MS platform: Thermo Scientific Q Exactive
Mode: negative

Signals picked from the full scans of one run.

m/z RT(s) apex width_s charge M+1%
239.193 699 2.6e5 3 - -
121.031 699 1.7e5 88 - -
112.017 699 1.5e5 2 - -
99.045 699 1.3e5 41 - -
115.040 699 9.2e5 357 - -
103.040 699 2.4e5 360 - -
302.045 700 7.8e5 13 - -
144.038 700 3.9e5 27 - -
132.057 700 1.2e5 1 - -
209.949 700 5.9e5 19 - -
96.970 700 4.8e5 14 - -
395.096 700 1.3e5 38 - -
125.024 700 4.7e5 7 - -
145.014 700 3.9e5 7 - -
121.039 700 1.7e5 33 - -
120.038 701 7.3e5 38 - -
238.961 701 3.0e5 13 - -
83.014 701 2.4e5 2 - -
92.975 701 3.8e5 3 - -
239.195 701 4.1e5 15 1 11
135.971 701 2.6e5 12 - -
115.004 701 2.0e5 3 - -
129.056 702 3.2e5 7 - -
95.014 702 8.1e5 19 1 7
225.061 702 7.2e5 23 1 8
72.017 702 3.7e5 11 - -
112.017 702 1.6e5 11 - -
243.049 702 1.5e5 29 - -
245.028 702 1.4e5 36 - -
214.934 702 1.2e5 11 - -
89.052 702 1.9e5 9 - -
261.047 702 1.5e5 16 - -
119.077 702 1.4e5 9 - -
215.134 703 1.4e5 10 - -
261.059 703 5.8e5 27 - -
321.068 703 4.7e5 29 - -
547.168 703 1.8e5 29 - -
299.098 703 1.7e5 20 - -
185.076 703 1.5e5 22 - -
84.009 703 1.1e5 10 - -
419.140 703 8.3e5 17 - -
223.046 703 2.5e5 20 - -
222.062 703 1.2e5 20 - -
101.061 704 5.5e5 1 - -
145.050 704 3.4e5 10 - -
83.014 704 2.3e5 3 - -
116.035 704 1.2e5 12 - -
91.029 704 1.4e5 23 - -
131.046 704 3.5e5 9 - -
119.976 704 2.4e5 20 - -
368.108 704 1.5e5 39 - -
72.993 705 8.0e5 3 - -
138.020 705 4.6e5 3 - -
102.028 705 3.5e5 17 - -
97.029 705 2.0e5 24 - -
420.144 705 1.5e5 17 - -
116.929 705 5.0e5 18 - -
94.965 705 3.8e5 76 - -
226.057 705 1.5e5 22 - -
150.049 705 1.3e5 19 - -
106.041 706 9.1e5 5 1 8
178.978 706 7.2e5 1 - -
87.045 706 4.7e5 6 - -
239.192 706 2.5e5 5 - -
88.997 706 1.8e5 1 - -
311.109 706 1.3e5 7 - -
368.076 706 1.2e5 9 - -
141.005 706 1.1e5 20 - -
321.080 706 7.6e5 27 - -
90.028 706 6.3e5 25 - -
125.024 706 4.9e5 5 - -
381.101 706 3.7e5 31 - -
96.962 707 1.3e5 13 - -
133.014 707 1.2e5 28 - -
83.014 707 2.5e5 6 - -
132.038 707 1.5e5 26 1 12
241.931 707 1.4e5 9 - -
145.014 708 3.1e5 8 - -
105.019 708 1.2e5 29 - -
324.050 708 1.5e5 8 - -
132.057 708 1.2e5 2 - -
98.949 708 1.2e5 82 - -
107.036 708 1.1e5 2 - -
117.075 708 3.3e5 11 - -
335.067 708 1.6e5 13 - -
72.993 709 7.4e5 7 - -
178.980 709 6.4e5 7 - -
117.019 709 4.3e5 20 - -
100.004 709 3.1e5 299 - -
72.017 709 2.7e5 10 - -
102.028 709 2.6e5 10 - -
441.122 709 2.3e5 21 - -
88.998 709 1.6e5 6 - -
118.994 709 1.2e5 13 - -
87.045 709 4.3e5 3 - -
191.020 710 2.2e5 33 - -
106.041 710 9.0e5 2 - -
96.970 710 3.5e5 8 - -
239.197 710 3.2e5 9 - -
83.025 710 2.8e5 4 - -
215.135 710 1.4e5 10 - -
242.174 710 1.2e5 3 - -
128.035 710 4.9e5 23 - -
177.040 710 3.9e5 34 - -
88.998 710 1.2e5 6 - -
116.929 711 5.2e5 4 - -
202.072 711 2.1e5 8 - -
125.900 711 1.2e5 3 - -
207.051 711 3.0e5 28 - -
214.929 711 1.2e5 2 - -
357.109 711 1.2e5 11 - -
241.928 711 1.1e5 3 - -
178.977 711 5.3e5 2 - -
102.056 711 2.5e5 4 - -
96.962 711 1.4e5 49 - -
242.172 711 1.2e5 8 - -
83.014 712 1.8e5 3 - -
178.980 712 5.1e5 5 - -
179.131 712 2.9e5 3 - -
238.955 713 1.6e5 12 - -
72.993 713 5.3e5 7 - -
239.193 713 2.5e5 5 - -
115.004 713 1.4e5 14 - -
237.061 714 2.8e5 31 - -
431.134 714 2.8e5 13 1 18
114.056 714 4.8e5 20 - -
83.025 714 2.8e5 59 - -
156.991 714 2.8e5 1 - -
135.971 714 2.2e5 28 - -
87.045 715 4.7e5 63 - -
96.970 715 5.9e5 4 - -
83.014 715 1.6e5 4 - -
162.839 715 1.3e5 2 - -
160.842 715 1.2e5 1 - -
363.098 715 2.8e5 14 1 17
273.052 715 1.7e5 8 - -
115.076 716 5.6e5 295 - -
102.056 716 4.3e5 4 - -
207.081 716 1.2e5 10 - -
336.050 717 1.2e5 13 - -
179.131 717 1.6e5 2 - -
99.009 718 3.0e5 21 - -
179.038 719 7.1e5 48 - -
125.018 720 3.2e5 8 - -
128.035 720 6.0e5 16 - -
144.066 720 3.1e5 15 - -
278.981 720 1.9e5 13 - -
170.046 720 1.5e5 7 - -
228.081 720 1.6e5 8 - -
238.093 720 1.2e5 28 - -
143.108 723 5.2e5 150 - -
101.061 724 5.9e5 82 - -
143.991 724 1.4e5 46 - -
117.004 724 1.3e5 19 - -
102.056 725 8.4e5 21 1 6
135.895 725 4.2e5 22 - -
98.967 725 3.2e5 31 - -
119.947 725 2.8e5 29 - -
116.973 725 1.7e5 59 - -
132.900 725 1.7e5 25 - -
92.928 725 1.2e5 2 - -
137.892 726 1.3e5 24 - -
255.047 727 1.7e5 24 - -
240.036 727 1.7e5 19 - -
212.093 731 3.8e5 15 1 13
256.082 731 1.3e5 12 - -
129.019 735 2.3e5 23 - -
308.099 737 1.8e5 22 - -
359.125 741 1.6e5 11 - -
106.041 742 8.0e5 30 - -
140.029 743 1.7e5 5 - -
245.114 744 1.3e5 16 - -
124.984 744 1.2e5 55 - -
101.981 745 1.4e5 45 - -
124.010 746 3.0e5 15 - -
243.092 747 3.3e5 15 1 10
140.029 747 2.0e5 10 - -
156.024 748 2.8e5 15 1 6
172.958 751 2.0e5 60 - -
784.149 753 3.6e5 10 1 34
391.571 753 1.9e5 10 - -
96.977 753 1.4e5 112 - -
103.004 754 9.3e5 20 1 4
181.009 757 1.7e5 52 - -
123.989 758 3.6e5 54 - -
179.038 760 7.0e5 12 - -
236.980 760 1.9e5 14 - -
173.984 760 1.3e5 16 - -
288.109 761 1.3e5 8 - -
99.006 764 9.2e5 82 - -
144.975 764 1.1e5 49 - -
664.117 767 2.4e5 7 - -
342.074 767 1.2e5 10 - -
100.986 768 1.7e5 50 - -
159.015 770 5.8e5 80 1 14
205.071 770 1.5e5 10 - -
164.039 771 3.5e5 2 - -
132.964 771 1.9e5 2 - -
302.045 772 3.5e5 8 1 11
132.966 773 2.3e5 2 - -
